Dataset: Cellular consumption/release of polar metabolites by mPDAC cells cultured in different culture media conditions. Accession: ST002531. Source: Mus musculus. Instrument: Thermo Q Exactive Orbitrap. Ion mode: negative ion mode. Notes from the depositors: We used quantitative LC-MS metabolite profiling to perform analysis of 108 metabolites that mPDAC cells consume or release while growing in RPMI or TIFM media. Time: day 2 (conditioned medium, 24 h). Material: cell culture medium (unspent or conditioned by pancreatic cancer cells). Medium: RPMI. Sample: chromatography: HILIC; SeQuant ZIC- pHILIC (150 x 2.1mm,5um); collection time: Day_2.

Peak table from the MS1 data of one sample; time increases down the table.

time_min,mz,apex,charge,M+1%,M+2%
9.30,214.997,6.4e4,-,-,-
9.30,184.063,6.2e4,-,-,-
9.30,94.977,5.9e4,-,-,-
9.30,137.893,5.7e4,-,-,-
9.30,94.204,3.7e4,-,-,-
9.30,74.188,3.2e4,-,-,-
9.32,295.009,1.5e5,-,-,-
9.32,223.059,6.3e4,-,-,-
9.32,237.016,6.1e4,-,-,-
9.32,94.972,4.1e4,-,-,-
9.32,224.277,4.0e4,-,-,-
9.32,94.782,3.9e4,-,-,-
9.34,74.025,8.5e4,-,-,-
9.34,284.064,8.4e4,-,-,-
9.34,259.818,6.5e4,-,-,-
9.34,278.983,5.0e4,-,-,-
9.34,221.007,4.0e4,-,-,-
9.34,210.940,3.6e4,-,-,-
9.34,84.871,2.3e4,-,-,-
9.36,255.824,1.2e5,-,-,-
9.36,116.973,6.5e4,-,-,-
9.36,260.957,4.6e4,-,-,-
9.36,271.373,3.4e4,-,-,-
9.38,257.821,1.4e5,-,-,-
9.38,215.007,1.2e5,-,-,-
9.38,190.040,8.3e4,-,-,-
9.38,115.041,6.5e4,-,-,-
9.38,340.992,3.7e4,-,-,-
9.38,280.052,3.3e4,-,-,-
9.38,111.021,3.1e4,-,-,-
9.38,140.073,2.8e4,-,-,-
9.38,113.226,2.6e4,-,-,-
9.39,215.064,1.7e5,-,-,-
9.39,212.023,7.7e4,-,-,-
9.39,237.871,2.6e4,-,-,-
9.39,96.133,2.5e4,-,-,-
9.39,87.990,2.3e4,-,-,-
9.39,102.876,2.1e4,-,-,-
9.41,176.045,9.0e4,-,-,-
9.41,74.220,2.1e4,-,-,-
9.43,94.978,1.2e5,-,-,-
9.43,215.082,6.4e4,-,-,-
9.43,233.045,4.6e4,-,-,-
9.43,159.080,4.6e4,-,-,-
9.43,159.570,4.3e4,-,-,-
9.43,328.030,3.5e4,-,-,-
9.43,250.849,3.2e4,-,-,-
9.43,196.061,3.2e4,-,-,-
9.43,395.750,3.1e4,-,-,-
9.43,405.082,2.8e4,-,-,-
9.43,150.205,2.4e4,-,-,-
9.43,133.802,2.4e4,-,-,-
9.45,115.004,5.5e4,-,-,-
9.45,214.993,5.1e4,-,-,-
9.45,135.046,3.7e4,-,-,-
9.45,320.558,2.8e4,-,-,-
9.45,104.004,2.6e4,-,-,-
9.45,86.021,2.3e4,-,-,-
9.45,99.008,2.3e4,-,-,-
9.45,125.903,2.3e4,-,-,-
9.45,96.168,2.0e4,-,-,-
9.47,326.125,9.8e4,-,-,-
9.47,214.076,5.1e4,-,-,-
9.47,464.098,4.6e4,-,-,-
9.47,155.060,4.3e4,-,-,-
9.47,423.931,3.5e4,-,-,-
9.47,214.952,3.3e4,-,-,-
9.47,316.029,2.9e4,-,-,-
9.47,176.458,2.6e4,-,-,-
9.47,118.970,2.4e4,-,-,-
9.47,73.909,2.0e4,-,-,-
9.49,129.020,1.1e5,-,-,-
9.49,134.037,9.1e4,-,-,-
9.49,83.014,5.3e4,-,-,-
9.49,174.018,5.3e4,-,-,-
9.49,334.996,5.2e4,-,-,-
9.49,662.408,5.1e4,-,-,-
9.49,318.099,4.2e4,-,-,-
9.49,138.021,3.3e4,-,-,-
9.49,350.356,3.2e4,-,-,-
9.49,159.574,3.2e4,-,-,-
9.49,124.002,2.9e4,-,-,-
9.49,159.067,2.8e4,-,-,-
9.49,74.216,2.7e4,-,-,-
9.49,117.436,2.1e4,-,-,-
9.51,340.148,1.7e5,-,-,-
9.51,195.052,8.6e4,-,-,-
9.51,215.068,6.9e4,-,-,-
9.51,94.973,5.8e4,-,-,-
9.51,143.109,2.6e4,-,-,-
9.53,125.002,8.7e4,-,-,-
9.53,215.057,7.0e4,-,-,-
9.53,197.960,4.1e4,-,-,-
9.53,469.738,3.8e4,-,-,-
9.53,289.052,3.8e4,-,-,-
9.53,98.804,3.3e4,-,-,-
9.53,298.156,3.3e4,-,-,-
9.53,94.773,2.4e4,-,-,-
9.53,74.225,2.4e4,-,-,-
9.53,87.592,2.4e4,-,-,-
